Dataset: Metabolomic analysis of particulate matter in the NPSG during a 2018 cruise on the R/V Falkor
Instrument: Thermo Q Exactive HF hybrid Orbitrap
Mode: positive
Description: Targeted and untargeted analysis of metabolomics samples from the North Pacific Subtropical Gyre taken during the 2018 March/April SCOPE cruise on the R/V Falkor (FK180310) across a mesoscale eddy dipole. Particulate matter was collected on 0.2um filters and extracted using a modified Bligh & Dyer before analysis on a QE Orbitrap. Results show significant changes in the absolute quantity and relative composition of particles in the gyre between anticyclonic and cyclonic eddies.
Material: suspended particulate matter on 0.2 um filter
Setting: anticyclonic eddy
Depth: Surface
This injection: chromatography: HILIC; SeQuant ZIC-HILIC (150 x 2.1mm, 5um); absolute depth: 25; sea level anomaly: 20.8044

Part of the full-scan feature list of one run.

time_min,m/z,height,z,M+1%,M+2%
3.27,214.065,2.1e5,-,-,-
3.27,383.153,9.1e4,-,-,-
3.27,218.103,4.7e4,-,-,-
3.27,96.958,4.2e4,-,-,-
3.28,310.310,5.4e4,-,-,-
3.28,309.131,5.3e4,-,-,-
3.28,339.179,4.7e4,-,-,-
3.31,367.173,5.5e4,-,-,-
3.31,90.092,5.3e4,-,-,-
3.31,265.143,5.2e4,-,-,-
3.31,105.044,5.2e4,-,-,-
3.31,309.168,4.9e4,-,-,-
3.31,336.238,4.5e4,-,-,-
3.33,273.095,1.3e5,-,-,-
3.33,161.005,6.6e4,-,-,-
3.33,355.174,6.0e4,-,-,-
3.33,404.228,5.5e4,-,-,-
3.34,84.012,4.9e4,-,-,-
3.34,203.092,4.6e4,-,-,-
3.36,149.082,4.3e4,-,-,-
3.37,140.107,5.3e4,-,-,-
3.37,363.221,4.6e4,-,-,-
3.40,226.129,4.5e4,-,-,-
3.43,231.116,5.2e4,-,-,-
3.43,167.118,4.9e4,-,-,-
3.43,157.122,4.5e4,-,-,-
3.43,310.310,4.4e4,-,-,-
3.45,87.092,3.2e5,-,-,-
3.45,367.094,2.9e5,-,-,-
3.45,380.875,2.4e5,-,-,-
3.45,209.102,9.3e4,-,-,-
3.45,112.051,7.7e4,-,-,-
3.45,122.071,7.6e4,-,-,-
3.45,281.138,6.8e4,-,-,-
3.45,265.143,5.9e4,-,-,-
3.45,119.069,5.8e4,-,-,-
3.45,143.107,5.5e4,-,-,-
3.45,137.107,5.5e4,-,-,-
3.45,147.080,5.1e4,-,-,-
3.45,309.168,4.9e4,-,-,-
